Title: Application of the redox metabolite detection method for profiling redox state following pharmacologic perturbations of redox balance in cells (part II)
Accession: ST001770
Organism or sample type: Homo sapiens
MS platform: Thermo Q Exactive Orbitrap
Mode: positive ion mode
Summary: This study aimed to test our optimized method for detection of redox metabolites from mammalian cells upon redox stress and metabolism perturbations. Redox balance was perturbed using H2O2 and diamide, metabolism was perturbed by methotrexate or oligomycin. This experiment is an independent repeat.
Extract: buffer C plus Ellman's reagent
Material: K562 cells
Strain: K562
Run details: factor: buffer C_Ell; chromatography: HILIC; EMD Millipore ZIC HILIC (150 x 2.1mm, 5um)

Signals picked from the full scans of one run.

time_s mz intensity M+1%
1154 140.971 2.2e5 -
1154 180.964 1.6e5 -
1154 186.912 1.2e5 -
1154 365.628 9.2e4 -
1154 186.944 8.9e4 -
1154 582.272 8.6e4 -
1156 136.950 5.6e4 -
1156 239.148 5.0e4 -
1159 142.948 8.7e4 -
1161 203.183 5.4e4 -
1163 652.765 9.2e4 -
1163 146.171 5.6e4 -
1163 215.223 5.3e4 -
1163 146.159 5.3e4 -
1165 290.883 1.0e6 -
1165 356.855 6.5e5 -
1165 396.848 6.1e5 -
1165 462.819 4.0e5 -
1165 568.783 3.0e5 -
1165 502.812 2.6e5 -
1165 334.873 1.7e5 -
1165 224.912 1.1e5 -
1165 252.889 8.7e4 -
1165 123.040 5.0e4 -
1167 306.857 6.8e5 -
1167 184.920 6.7e5 -
1167 372.829 4.3e5 -
1167 339.263 2.1e5 -
1167 84.911 1.1e5 -
1167 127.039 5.3e4 -
1169 266.865 9.1e5 -
1169 322.831 5.7e5 -
1169 388.803 3.2e5 -
1169 268.863 1.4e5 -
1169 284.196 5.4e4 -
1172 200.894 6.7e5 -
1172 404.777 2.6e5 -
1172 284.837 2.5e5 -
1172 542.689 1.5e5 -
1172 466.777 1.0e5 -
1172 202.892 9.6e4 -
1172 344.839 8.7e4 -
1172 146.171 5.4e4 -
1172 156.945 5.3e4 -
1172 544.687 5.0e4 -
1174 78.956 7.8e5 -
1174 338.805 5.3e5 -
1174 382.795 2.8e5 -
1174 420.751 2.7e5 -
1174 340.803 1.5e5 -
1174 476.718 1.4e5 -
1174 482.752 1.3e5 -
1174 520.708 1.3e5 -
1174 544.752 1.2e5 -
1174 682.662 1.0e5 -
1174 422.749 1.0e5 -
1174 606.751 8.7e4 -
1174 478.716 8.4e4 -
1174 560.661 7.6e4 -
1174 444.795 7.3e4 -
1174 384.793 7.2e4 -
1174 720.618 7.1e4 -
1174 620.663 7.1e4 -
1174 90.091 5.9e4 -
1174 80.954 5.4e4 -
1174 784.617 5.2e4 -
1174 164.897 5.2e4 -
1176 218.866 3.5e5 -
1176 260.857 3.1e5 -
1176 536.682 2.2e5 -
1176 558.663 1.3e5 -
1176 760.636 1.2e5 -
1176 333.165 1.1e5 -
1176 500.723 1.1e5 -
1176 600.679 1.0e5 -
1176 538.680 9.8e4 -
1176 782.618 8.4e4 -
1176 674.591 8.3e4 -
1176 700.636 8.2e4 -
1176 638.637 7.8e4 -
1176 322.857 5.6e4 -
1178 354.779 8.1e5 -
1178 398.769 5.2e5 -
1178 436.725 3.9e5 -
1178 498.726 2.5e5 -
1178 560.725 2.5e5 -
1178 400.767 1.9e5 -
1178 598.681 1.5e5 -
1178 462.767 9.0e4 -
1178 624.724 7.9e4 -
1178 302.809 7.8e4 -
1178 836.548 7.5e4 -
1178 421.173 5.1e4 -
1180 356.777 3.1e5 -
1180 360.813 2.3e5 -
1180 460.769 2.2e5 -
1180 660.681 1.8e5 -
1180 622.725 1.7e5 -
1180 438.723 1.6e5 -
1180 798.593 1.4e5 -
